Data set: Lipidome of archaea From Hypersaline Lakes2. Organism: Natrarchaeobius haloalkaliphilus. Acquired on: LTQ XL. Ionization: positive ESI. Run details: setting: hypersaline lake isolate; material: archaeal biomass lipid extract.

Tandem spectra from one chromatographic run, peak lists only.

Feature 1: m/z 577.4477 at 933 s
177.1177 (28.4) 195.2032 (4.5) 221.2642 (16.3) 239.1926 (5.0) 283.2483 (7.5) 327.2562 (100.0) 328.3029 (12.5) 339.2390 (21.4) 383.2208 (33.8) 384.3592 (5.8) 471.5139 (5.9) 489.3737 (17.4) 533.5899 (15.3) 534.6830 (3.7)

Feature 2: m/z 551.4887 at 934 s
117.0858 (4.8) 133.1266 (44.7) 177.2274 (30.9) 221.1779 (19.4) 239.2458 (4.0) 265.2024 (10.8) 283.2554 (5.9) 309.3290 (11.4) 313.2894 (33.2) 314.3629 (4.9) 327.2059 (100.0) 328.2961 (14.0) 357.1926 (66.5) 358.3216 (17.9) 419.4799 (4.6) 463.5329 (26.2) 507.5537 (20.4) 508.5716 (3.9)

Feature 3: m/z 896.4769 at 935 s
259.1070 (3.3) 345.2025 (6.7) 363.1623 (6.0) 431.2247 (12.3) 449.2416 (15.9) 517.1295 (22.9) 518.1713 (5.5) 535.2798 (17.2) 536.2455 (3.7) 603.2429 (20.7) 604.3831 (5.3) 621.1891 (10.0) 622.3182 (3.1) 689.2859 (16.1) 690.4024 (3.3) 707.1066 (4.3) 775.2895 (16.1) 776.2831 (6.2) 793.2427 (33.6) 794.3171 (10.5) 861.1709 (22.0) 862.3757 (6.6) 879.2953 (100.0) 880.3337 (33.2)

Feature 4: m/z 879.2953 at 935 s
259.2434 (7.0) 277.0520 (4.4) 327.1791 (4.4) 345.1445 (20.3) 363.3279 (10.6) 431.2188 (33.5) 449.2539 (39.4) 498.9243 (4.4) 517.2607 (64.0) 518.4255 (5.3) 535.1862 (36.6) 584.8380 (5.7) 601.4420 (3.6) 603.2214 (67.1) 604.1863 (10.4) 621.2512 (19.3) 671.1063 (7.1) 689.1867 (39.7) 690.4890 (3.1) 707.3211 (10.7) 757.1908 (8.6) 775.2388 (39.1) 776.3716 (5.6) 793.3162 (100.0) 794.3760 (18.6) 842.6956 (3.0) 861.3316 (85.7) 862.3552 (7.6)

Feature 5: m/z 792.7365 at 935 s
240.9399 (19.9) 259.2729 (4.0) 326.3821 (4.3) 327.0576 (16.1) 345.1115 (6.1) 368.3691 (15.4) 369.4215 (4.2) 380.2084 (4.3) 406.4390 (100.0) 408.4758 (16.2) 431.2962 (5.9) 466.2937 (6.6) 517.2375 (4.5) 552.3867 (6.0) 584.8795 (4.6) 638.5871 (3.9) 645.6766 (8.5) 671.0389 (4.1) 688.6158 (7.2) 689.3834 (5.2) 731.6622 (5.3) 732.5540 (6.1) 757.0472 (9.4) 757.7449 (7.3) 773.4482 (15.9) 774.5622 (10.5) 775.4057 (8.3) 790.6566 (7.8)

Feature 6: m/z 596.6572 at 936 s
327.3067 (4.5) 577.4506 (40.0) 578.6255 (22.7) 579.5698 (100.0) 580.5720 (33.3)

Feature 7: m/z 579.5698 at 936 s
133.1525 (36.0) 177.2186 (31.0) 221.1574 (20.7) 239.1883 (4.6) 265.2611 (7.9) 283.2903 (3.5) 297.3729 (8.0) 309.1973 (15.5) 327.2889 (100.0) 328.2865 (13.0) 339.2826 (6.2) 341.2485 (25.1) 383.3585 (9.9) 385.2299 (49.0) 386.3012 (9.8) 489.4691 (6.4) 491.4570 (14.1) 492.4687 (4.3) 533.5432 (3.6) 535.4763 (10.3) 536.5909 (3.5)

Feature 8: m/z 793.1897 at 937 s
233.2033 (11.2) 240.9315 (29.8) 326.8229 (29.6) 345.1295 (14.1) 368.4373 (28.2) 406.4117 (31.8) 407.4469 (55.3) 408.4934 (19.6) 409.4067 (10.4) 413.1125 (12.9) 431.1946 (14.3) 449.3000 (12.2) 466.4210 (13.3) 498.9050 (13.5) 552.2899 (11.2) 584.8377 (11.0) 645.4576 (9.0) 671.0768 (10.5) 689.2302 (9.1) 724.1247 (9.3) 731.7633 (13.4) 757.4018 (23.5) 758.5370 (13.6) 773.6523 (29.9) 774.6649 (100.0) 775.5244 (30.5) 776.4801 (10.7) 791.6303 (10.7)

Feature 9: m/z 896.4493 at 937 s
259.1152 (3.1) 345.0992 (8.3) 363.1776 (5.6) 431.2111 (10.7) 449.1334 (14.7) 517.2630 (23.1) 518.2707 (3.3) 535.1172 (14.3) 584.8622 (3.7) 603.2226 (23.9) 604.2274 (7.3) 621.3492 (11.3) 689.2307 (15.6) 690.3433 (5.0) 707.2545 (5.1) 775.2753 (12.7) 776.4325 (5.1) 793.2658 (31.3) 794.3013 (11.6) 861.3272 (20.0) 862.4226 (6.0) 879.1923 (100.0) 880.2729 (32.3)

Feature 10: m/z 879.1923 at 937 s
259.2571 (8.7) 326.9404 (4.7) 345.2888 (23.8) 363.1880 (9.7) 412.7186 (4.8) 431.0753 (22.2) 449.2950 (19.7) 450.2808 (3.7) 499.3063 (3.5) 517.3232 (29.2) 518.3312 (8.2) 535.1923 (29.5) 536.2640 (8.1) 603.2596 (51.3) 621.2952 (13.3) 671.0654 (4.3) 689.3264 (43.4) 690.5895 (4.6) 707.2538 (5.0) 775.2115 (29.2) 776.2972 (3.4) 793.2828 (100.0) 794.3806 (13.8) 797.2523 (3.4) 825.4762 (3.2) 859.3347 (3.1) 861.1648 (62.4) 862.3428 (8.6)

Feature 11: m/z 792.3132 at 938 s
241.2001 (17.3) 326.9960 (13.5) 345.2873 (4.2) 380.3682 (3.8) 406.3849 (89.4) 407.4294 (100.0) 408.4982 (15.3) 412.7232 (6.0) 431.3911 (4.5) 449.1015 (3.7) 466.3461 (5.9) 499.0772 (3.9) 552.2795 (7.4) 585.2258 (3.7) 628.7704 (3.8) 638.2733 (6.9) 645.7651 (3.5) 670.8842 (5.5) 689.3065 (3.7) 724.4678 (3.9) 731.5917 (3.7) 740.8607 (10.5) 756.9553 (5.8) 757.7863 (4.5) 773.3010 (14.3) 774.4944 (6.5) 775.5065 (10.3) 790.2442 (5.9)

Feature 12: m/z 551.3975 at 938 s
117.0985 (5.6) 133.1498 (39.8) 221.1339 (21.1) 239.2839 (9.2) 265.2397 (9.4) 309.2881 (12.8) 313.2296 (41.1) 314.3305 (7.7) 327.2479 (100.0) 328.3502 (16.0) 357.2250 (63.3) 358.3245 (14.6) 419.3367 (3.9) 463.3711 (22.5) 464.4411 (5.5) 507.4926 (18.1) 508.6148 (6.5)

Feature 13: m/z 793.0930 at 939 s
240.9687 (75.6) 327.0753 (54.6) 345.1815 (22.3) 380.2421 (19.7) 406.3594 (66.2) 407.3694 (100.0) 408.4140 (43.8) 409.4553 (14.7) 413.0020 (13.7) 431.2878 (23.5) 449.3822 (15.3) 466.3181 (22.5) 498.9103 (26.0) 517.2750 (19.6) 552.3184 (29.2) 584.8345 (19.3) 603.0230 (15.3) 638.4266 (19.5) 645.6069 (29.0) 670.7877 (18.2) 689.1589 (20.3) 732.0901 (15.4) 740.7496 (19.7) 741.4630 (23.9) 756.9639 (19.3) 757.8640 (16.0) 774.6790 (21.1) 775.4752 (25.2)

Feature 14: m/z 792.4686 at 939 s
240.9669 (24.9) 242.1628 (4.7) 259.1094 (6.5) 327.0151 (14.1) 345.2265 (7.5) 363.2878 (4.5) 368.4118 (11.0) 406.4863 (86.7) 407.4763 (100.0) 408.4291 (14.9) 413.1509 (5.0) 431.2947 (10.0) 466.2802 (11.0) 498.8622 (8.8) 517.2395 (7.7) 552.3573 (9.8) 584.8925 (6.8) 602.9968 (6.2) 638.4107 (7.1) 670.9830 (8.8) 688.3399 (5.2) 698.1488 (6.0) 741.0358 (6.2) 756.9409 (5.9) 757.5693 (7.9) 773.5607 (12.4) 774.4758 (9.8) 775.2586 (9.6)

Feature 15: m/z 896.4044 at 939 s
345.1882 (7.7) 363.0700 (5.2) 431.3223 (9.6) 449.1642 (12.7) 450.1844 (3.3) 498.8264 (3.8) 517.2464 (19.3) 518.2009 (5.1) 535.2425 (15.9) 536.2176 (3.3) 603.1713 (21.7) 604.2720 (6.0) 621.2993 (11.5) 689.2506 (14.0) 690.2325 (4.2) 707.2079 (4.5) 775.3526 (14.0) 776.3530 (4.6) 793.1677 (32.5) 794.2564 (10.4) 861.2429 (17.6) 862.3151 (10.3) 879.2590 (100.0) 880.3558 (30.2)

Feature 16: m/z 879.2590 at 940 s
259.3224 (8.8) 277.3062 (5.3) 327.2482 (3.8) 345.2000 (26.0) 363.1501 (15.8) 412.8674 (4.1) 431.1733 (30.7) 432.3087 (4.5) 449.1431 (43.9) 498.9772 (7.5) 517.2859 (75.1) 518.2490 (5.4) 535.2397 (44.5) 603.3168 (58.2) 621.2668 (20.5) 670.8810 (8.1) 672.2187 (4.4) 689.2122 (44.9) 690.1868 (6.5) 707.3171 (11.5) 775.3453 (51.6) 776.4027 (10.7) 793.2557 (93.8) 794.2466 (9.7) 851.7891 (4.5) 859.4941 (6.4) 861.2637 (100.0) 862.2599 (16.3)

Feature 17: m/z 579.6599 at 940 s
117.1263 (4.2) 133.0882 (36.8) 177.1281 (28.3) 221.2595 (23.1) 239.2343 (7.7) 265.2239 (11.7) 283.2498 (6.7) 297.3534 (9.5) 309.2003 (13.0) 327.3107 (100.0) 328.3677 (14.4) 339.3465 (7.7) 341.3285 (30.3) 383.3113 (13.4) 384.7757 (14.0) 385.4091 (48.4) 386.4388 (9.9) 489.4901 (5.3) 491.4969 (19.8) 492.4606 (4.5) 533.5583 (5.3) 535.4460 (13.5) 536.5017 (3.2) 561.3860 (3.3)

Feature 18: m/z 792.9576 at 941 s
240.9050 (56.5) 326.3404 (10.7) 327.0217 (37.3) 328.1158 (10.0) 345.1542 (18.6) 380.1364 (12.7) 406.4020 (89.4) 407.4553 (100.0) 408.4210 (37.7) 412.8817 (16.0) 431.2375 (17.5) 449.2798 (11.8) 466.3312 (15.5) 498.9413 (20.4) 517.4095 (12.0) 552.4067 (17.1) 584.8837 (17.9) 602.3781 (14.6) 638.2910 (11.2) 670.9853 (20.3) 689.0039 (15.0) 731.6616 (15.0) 741.1012 (23.6) 756.9200 (11.4) 757.5499 (15.7) 773.4303 (15.4) 774.7262 (20.2) 775.5041 (14.6)

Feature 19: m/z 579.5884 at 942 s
133.1730 (38.6) 195.2508 (3.8) 239.1936 (5.6) 265.2623 (10.9) 283.3097 (5.6) 297.3321 (9.6) 309.2421 (9.8) 327.3351 (100.0) 328.3205 (14.1) 339.2548 (6.5) 341.2866 (29.9) 383.3470 (15.1) 385.3001 (54.2) 386.3243 (8.5) 489.5528 (6.1) 491.4223 (17.7) 492.4381 (4.2) 533.4612 (6.5) 535.4800 (11.9) 536.5868 (3.3)

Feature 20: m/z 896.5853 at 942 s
241.0548 (3.0) 259.1364 (3.4) 345.1246 (7.2) 363.2197 (3.9) 431.1478 (13.6) 449.2108 (12.7) 498.8265 (4.0) 517.2143 (24.0) 518.2527 (5.0) 535.1765 (16.2) 603.3070 (24.0) 604.3294 (4.0) 621.2074 (7.4) 689.2092 (15.0) 690.1586 (4.8) 707.2692 (5.4) 775.3355 (14.9) 793.2692 (32.7) 794.2241 (6.8) 861.2388 (20.5) 862.3244 (9.0) 879.2153 (100.0) 880.2968 (36.3)

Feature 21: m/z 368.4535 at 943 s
83.0880 (5.7) 97.1176 (9.9) 109.1169 (3.7) 175.1424 (3.2) 179.1887 (7.3) 181.1477 (4.5) 185.1606 (3.5) 193.1501 (4.5) 221.0750 (7.1) 233.2254 (4.3) 237.2593 (3.8) 249.3122 (6.9) 255.2330 (3.3) 333.3645 (56.7) 351.4184 (100.0)

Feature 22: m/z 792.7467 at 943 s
240.9154 (38.6) 259.0419 (9.5) 326.9926 (27.3) 345.0797 (14.0) 363.2067 (7.2) 368.4138 (15.8) 406.4571 (79.2) 407.4345 (100.0) 408.4542 (21.0) 431.2021 (6.4) 449.2053 (8.9) 466.2678 (11.0) 499.0328 (10.8) 516.7823 (7.4) 517.4251 (6.1) 552.3513 (14.6) 585.1181 (11.6) 603.3606 (6.7) 638.2734 (8.4) 645.6028 (8.7) 670.9648 (14.6) 688.5365 (6.5) 724.3994 (6.4) 740.8273 (8.1) 741.5768 (8.0) 757.1634 (14.0) 773.6959 (15.4) 775.5533 (11.7)

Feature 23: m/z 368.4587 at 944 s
97.0704 (8.3) 111.1088 (11.4) 139.0050 (4.1) 153.1484 (6.2) 189.2396 (3.0) 217.1793 (3.3) 259.3267 (3.3) 277.3365 (5.3) 315.3784 (17.0) 316.3552 (3.1) 350.3571 (100.0) 351.4110 (93.7) 352.4063 (6.5)

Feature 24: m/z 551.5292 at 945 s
116.9981 (4.8) 133.1044 (44.0) 177.1919 (32.3) 221.2726 (17.0) 222.2286 (3.3) 225.0920 (3.1) 239.1660 (7.7) 265.2009 (12.4) 269.2781 (7.4) 309.2897 (14.6) 313.2863 (33.7) 327.2821 (100.0) 328.2992 (12.2) 357.2054 (76.5) 358.3206 (13.6) 463.4188 (24.0) 464.4528 (7.9) 507.5042 (13.6) 531.5100 (3.4)

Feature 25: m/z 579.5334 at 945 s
221.2605 (20.4) 239.2323 (5.3) 265.2517 (11.8) 283.3168 (6.4) 309.3068 (15.0) 327.2392 (100.0) 328.2192 (13.0) 339.3464 (8.0) 341.4198 (27.4) 342.4070 (4.7) 383.2766 (13.3) 385.2924 (47.6) 386.3644 (10.1) 489.4765 (3.4) 491.5129 (18.0) 492.5777 (4.5) 533.5087 (4.6) 535.5518 (14.3) 536.6182 (3.9)

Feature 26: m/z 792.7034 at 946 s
240.9848 (28.0) 241.9852 (6.0) 326.8210 (31.8) 345.1690 (8.4) 380.2296 (8.1) 406.4715 (91.6) 407.4706 (100.0) 408.3829 (24.6) 412.7126 (8.4) 431.2579 (6.5) 448.6876 (7.7) 466.2204 (10.8) 498.9206 (8.6) 535.0657 (7.0) 552.2720 (9.1) 584.8969 (7.8) 603.5944 (5.9) 638.3572 (11.5) 645.4046 (10.7) 671.0272 (9.1) 688.5752 (9.1) 731.8308 (6.0) 741.0804 (14.9) 757.4940 (11.4) 773.1121 (7.0) 773.7293 (8.6) 774.8022 (10.4) 775.7817 (8.3)

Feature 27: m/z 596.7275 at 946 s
327.3630 (3.1) 368.4139 (3.6) 577.5361 (38.9) 578.7398 (26.5) 579.5585 (100.0) 580.4731 (34.1)

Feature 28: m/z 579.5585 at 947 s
133.1237 (34.9) 221.2081 (18.7) 239.2063 (6.8) 265.2755 (11.1) 283.2682 (6.4) 297.2929 (9.5) 309.2153 (14.8) 327.3143 (100.0) 328.3773 (11.3) 339.3195 (6.4) 341.2436 (26.6) 383.3380 (16.7) 385.2641 (45.6) 386.3475 (10.8) 489.5370 (5.4) 490.8742 (3.1) 491.5096 (17.6) 492.4780 (3.8) 533.5964 (3.6) 535.5187 (8.5) 536.5755 (4.3) 560.6210 (3.4)

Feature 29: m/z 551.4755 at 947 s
117.1267 (4.6) 177.2094 (29.4) 178.2213 (4.6) 221.1418 (22.3) 239.2398 (4.7) 265.1961 (12.2) 283.2711 (6.5) 309.1871 (13.5) 313.3000 (38.5) 327.2634 (100.0) 328.3334 (11.7) 357.2628 (69.0) 358.3288 (10.1) 463.4787 (22.1) 464.4267 (7.7) 507.5431 (17.7) 508.6100 (6.8) 531.4453 (3.0) 533.0897 (4.8)

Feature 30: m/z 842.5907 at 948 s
807.4590 (100.0) 808.5965 (33.6) 823.6125 (3.3) 824.5714 (4.0) 825.5326 (10.4) 830.3704 (5.8)

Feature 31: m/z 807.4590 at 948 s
215.1971 (4.1) 261.2532 (4.3) 301.3427 (5.8) 315.3279 (25.6) 316.3102 (3.3) 365.3652 (9.3) 429.3811 (4.2) 443.3397 (21.0) 475.5100 (4.1) 493.3232 (17.6) 511.4730 (4.7) 529.3958 (10.2) 573.4980 (10.5) 603.2427 (5.1) 617.3707 (3.1) 677.4941 (9.6) 678.6309 (4.2) 695.6134 (3.4) 703.5310 (53.1) 704.3744 (11.8) 707.4886 (7.6) 721.4949 (100.0) 722.6543 (26.9) 763.5820 (16.4) 771.6792 (3.4) 789.6183 (44.5) 790.5580 (8.3) 805.6669 (3.6)

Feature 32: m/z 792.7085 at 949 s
240.9147 (19.1) 326.0858 (5.3) 326.9835 (17.1) 345.1856 (5.9) 380.1928 (4.4) 406.3350 (99.0) 407.3801 (100.0) 408.4529 (20.4) 409.4698 (5.5) 412.8156 (4.8) 431.2422 (5.4) 466.3441 (7.7) 498.7393 (8.0) 517.1122 (5.7) 552.4125 (3.9) 559.6879 (4.7) 602.9299 (6.1) 638.2158 (4.0) 645.8961 (4.7) 670.8295 (5.7) 688.7968 (10.6) 731.6848 (4.9) 741.2805 (7.8) 756.6467 (5.3) 757.4467 (8.3) 773.2979 (14.1) 774.4419 (9.6) 775.4222 (7.4)

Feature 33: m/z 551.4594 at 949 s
133.1318 (41.0) 221.2356 (21.0) 239.2428 (5.6) 265.1459 (8.5) 283.2704 (5.7) 309.2609 (14.8) 313.3218 (39.3) 314.3418 (6.0) 327.2714 (100.0) 328.3622 (10.9) 357.2627 (65.8) 358.3493 (10.4) 419.3543 (3.2) 463.3888 (27.4) 464.5612 (5.7) 507.4537 (17.1) 508.5717 (6.3) 531.3745 (4.3)

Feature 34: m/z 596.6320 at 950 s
327.3431 (3.3) 368.4384 (3.4) 577.5533 (47.9) 578.7736 (32.0) 579.5364 (100.0) 580.4969 (39.1)

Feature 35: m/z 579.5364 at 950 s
221.2005 (20.3) 239.2816 (5.2) 265.1941 (10.5) 283.2330 (6.5) 297.3676 (8.9) 309.3052 (13.7) 327.2648 (100.0) 328.2461 (15.6) 339.3430 (8.5) 341.2443 (28.7) 342.3772 (4.2) 383.2551 (14.9) 384.7113 (11.8) 385.3376 (41.3) 386.2900 (8.2) 489.4966 (6.1) 491.4810 (12.3) 492.4670 (5.6) 533.4929 (4.5) 535.5455 (11.4) 536.5494 (4.4)

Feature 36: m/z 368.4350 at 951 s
80.9728 (5.5) 83.1072 (6.9) 109.0590 (3.9) 125.1620 (16.4) 133.0726 (5.5) 139.0242 (8.6) 149.1976 (3.7) 153.1631 (3.4) 193.1848 (3.6) 207.2247 (5.4) 225.2132 (4.1) 237.2209 (8.4) 249.2917 (14.6) 251.2272 (7.9) 263.1741 (9.3) 291.3403 (5.1) 333.3813 (100.0) 334.3904 (14.0)

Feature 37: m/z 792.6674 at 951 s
241.0471 (15.4) 326.8998 (15.0) 345.3066 (5.6) 380.3453 (4.9) 406.3414 (100.0) 407.3866 (98.6) 408.4772 (18.6) 412.7095 (6.5) 431.1857 (3.8) 466.3705 (6.1) 499.0217 (5.1) 516.9413 (4.4) 552.1165 (7.2) 585.1703 (3.4) 602.5098 (3.5) 639.3956 (4.2) 645.6057 (5.4) 670.9669 (5.5) 688.6169 (4.9) 724.5767 (4.2) 732.2690 (3.7) 741.0456 (8.6) 757.0215 (5.5) 757.6762 (4.2) 773.1769 (14.4) 774.4177 (5.1) 775.3066 (7.7) 790.6902 (3.2)

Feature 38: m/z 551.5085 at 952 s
133.1090 (38.6) 177.1957 (28.3) 221.2151 (20.0) 239.2308 (5.9) 265.1843 (10.7) 283.2791 (5.5) 309.2622 (10.2) 313.3126 (31.9) 314.3597 (6.5) 327.2784 (100.0) 328.3741 (11.7) 357.3059 (61.2) 358.3800 (12.1) 445.1599 (4.5) 463.4679 (23.7) 464.5421 (6.0) 507.5186 (13.2) 533.3841 (3.1)

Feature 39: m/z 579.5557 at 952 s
117.1508 (3.5) 133.1055 (34.0) 177.1754 (25.2) 221.1799 (20.3) 239.2242 (6.6) 265.1608 (9.9) 283.2473 (5.1) 297.3556 (9.9) 309.3300 (10.9) 327.2735 (100.0) 328.2280 (13.4) 339.4177 (5.3) 341.3914 (19.7) 342.3096 (4.6) 383.3311 (14.1) 385.3006 (40.3) 386.3148 (11.2) 489.4509 (6.1) 491.4824 (17.4) 492.5069 (4.3) 533.5277 (4.4) 535.4949 (10.5) 536.5887 (4.2) 577.7252 (3.4)

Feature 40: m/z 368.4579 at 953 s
125.1349 (4.9) 165.0756 (4.4) 179.1721 (5.6) 221.2247 (6.3) 235.2725 (6.0) 237.1964 (4.7) 277.1782 (3.0) 350.4193 (100.0)

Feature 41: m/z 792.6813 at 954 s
241.1556 (8.9) 259.2297 (4.2) 326.8965 (8.6) 345.2083 (4.2) 406.4193 (88.8) 407.4534 (100.0) 413.1041 (4.3) 431.0768 (4.0) 449.3935 (3.0) 466.2793 (4.5) 535.2967 (3.4) 552.3455 (4.4) 602.8782 (3.7) 638.3212 (3.9) 671.0974 (3.5) 689.1790 (3.6) 756.3491 (3.4) 757.4564 (8.5) 772.8542 (7.3) 773.6561 (8.6) 774.6210 (4.9) 775.4025 (8.2) 779.8524 (3.2) 790.7561 (4.7)

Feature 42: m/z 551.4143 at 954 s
117.1526 (4.3) 133.1730 (43.0) 177.1202 (26.6) 221.2004 (23.7) 239.2610 (6.7) 265.1629 (10.8) 283.2150 (6.7) 309.2199 (14.3) 313.2814 (37.1) 314.3806 (6.9) 327.2892 (100.0) 328.3786 (16.5) 357.2973 (72.8) 358.4243 (15.2) 463.4362 (24.6) 464.4398 (5.2) 507.4379 (18.9) 508.5446 (5.4) 531.4734 (3.1)

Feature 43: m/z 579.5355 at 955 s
177.1676 (31.9) 221.1281 (18.9) 239.2521 (7.7) 265.3127 (8.5) 283.2876 (7.8) 309.2874 (11.9) 327.3224 (100.0) 328.3937 (14.4) 339.4199 (9.0) 341.3698 (25.9) 342.3772 (4.6) 383.2357 (14.7) 384.3004 (3.0) 385.3442 (41.6) 386.4278 (7.4) 489.4822 (6.4) 491.5910 (15.6) 492.5658 (4.6) 533.5636 (4.6) 535.6128 (13.4) 536.5464 (3.0) 577.6713 (3.9)

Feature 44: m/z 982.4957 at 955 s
345.1688 (16.8) 363.2958 (6.1) 431.2427 (17.1) 449.2385 (12.0) 498.7938 (6.1) 517.3259 (28.9) 535.1603 (15.5) 585.0032 (6.0) 603.2508 (36.6) 604.2668 (7.0) 621.2333 (16.1) 670.9993 (8.0) 689.2115 (26.5) 690.3011 (9.3) 707.2742 (14.5) 757.1286 (7.7) 775.2448 (17.3) 793.2042 (7.5) 861.2453 (19.8) 862.3862 (5.6) 879.2463 (42.8) 880.4172 (14.5) 946.7548 (6.6) 947.3762 (24.3) 948.2905 (10.2) 964.7433 (11.3) 965.3843 (100.0) 966.3824 (24.4)

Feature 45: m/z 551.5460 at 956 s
133.1312 (37.2) 177.1535 (26.4) 221.1317 (21.2) 239.2790 (4.7) 265.2292 (11.9) 269.2099 (8.8) 283.2278 (6.4) 309.2304 (10.9) 313.3109 (39.0) 314.3068 (7.7) 327.3551 (100.0) 357.3621 (68.6) 358.4329 (12.5) 463.4718 (23.6) 464.5264 (6.3) 507.4817 (17.5) 508.5228 (5.2)

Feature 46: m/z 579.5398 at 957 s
133.1393 (33.7) 177.0937 (26.1) 221.2301 (21.2) 239.2343 (6.0) 265.2112 (9.3) 309.1534 (12.0) 327.2966 (100.0) 328.2419 (14.0) 339.3527 (8.2) 341.3143 (26.7) 383.3193 (13.6) 385.3739 (36.2) 386.3188 (5.6) 489.5952 (7.2) 490.6816 (4.3) 491.4659 (14.1) 492.4454 (4.3) 533.4782 (5.1) 534.8448 (3.3) 535.5317 (12.5) 559.2986 (3.2) 577.6591 (3.2)

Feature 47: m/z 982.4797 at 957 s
326.8199 (6.0) 345.2137 (15.4) 412.9707 (5.3) 431.1523 (20.2) 449.3507 (16.4) 517.1991 (26.4) 518.3564 (5.7) 535.1872 (18.2) 584.9572 (6.0) 603.2692 (33.8) 604.3911 (8.1) 621.2068 (19.5) 622.3007 (5.2) 670.9633 (7.0) 689.2609 (30.7) 690.2974 (8.7) 707.1596 (12.9) 775.1575 (20.2) 776.1917 (8.2) 793.2907 (6.6) 861.2361 (20.3) 862.3769 (6.4) 879.3257 (47.3) 880.3719 (15.0) 947.2696 (25.6) 948.3422 (7.8) 965.2998 (100.0) 966.2180 (30.5)

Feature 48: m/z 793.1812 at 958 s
241.1685 (26.0) 326.9194 (30.6) 345.2725 (7.7) 380.1391 (8.1) 406.3864 (84.3) 407.3987 (100.0) 408.3722 (78.6) 409.4100 (10.2) 466.3442 (11.2) 498.9028 (6.9) 521.5270 (7.9) 552.3728 (8.2) 584.8278 (7.4) 602.5932 (10.5) 638.3281 (11.5) 670.9408 (7.4) 689.2339 (11.3) 697.4658 (6.3) 698.5720 (6.6) 724.4750 (9.2) 740.7020 (9.3) 741.5268 (11.4) 756.8840 (18.5) 757.5872 (19.7) 758.7088 (6.6) 773.4695 (12.2) 774.5347 (25.1) 775.4642 (25.9)

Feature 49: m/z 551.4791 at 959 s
117.1312 (5.1) 133.1003 (41.2) 177.1467 (33.8) 221.1636 (19.4) 239.1420 (4.2) 265.0846 (10.0) 283.3549 (8.3) 309.2805 (13.2) 313.2792 (35.6) 314.3495 (7.0) 327.2576 (100.0) 328.2151 (14.5) 357.2142 (66.2) 358.3219 (13.3) 463.4898 (21.6) 464.5466 (5.2) 507.4411 (18.8) 508.5101 (5.4) 531.4040 (3.2)

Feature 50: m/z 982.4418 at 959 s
345.2094 (17.5) 363.2238 (5.5) 412.9352 (5.7) 431.1592 (17.0) 449.2693 (17.7) 517.2025 (31.7) 518.3998 (6.9) 535.1785 (21.1) 584.8922 (8.3) 603.2924 (37.7) 604.3932 (9.6) 621.1782 (20.2) 622.3044 (5.7) 670.9786 (7.0) 689.2167 (31.9) 690.2361 (10.4) 707.3176 (11.1) 775.1821 (18.1) 776.2591 (8.9) 793.3880 (6.9) 861.2498 (18.7) 862.3493 (7.5) 879.2668 (48.5) 880.1906 (8.4) 947.2834 (26.4) 948.3780 (9.6) 965.2365 (100.0) 966.2725 (31.8)

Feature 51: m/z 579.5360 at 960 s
133.1650 (30.9) 177.1450 (25.9) 221.2036 (21.0) 239.2570 (6.0) 265.2770 (10.4) 283.2018 (5.5) 309.3519 (11.5) 327.3343 (100.0) 328.3942 (11.9) 339.2925 (8.2) 341.3264 (24.9) 342.2998 (3.2) 383.2134 (14.6) 384.7785 (14.5) 385.4563 (32.4) 386.4777 (9.0) 489.4724 (6.6) 491.5461 (15.6) 533.5938 (4.6) 534.5803 (4.1) 535.5195 (12.8) 577.7908 (6.2)
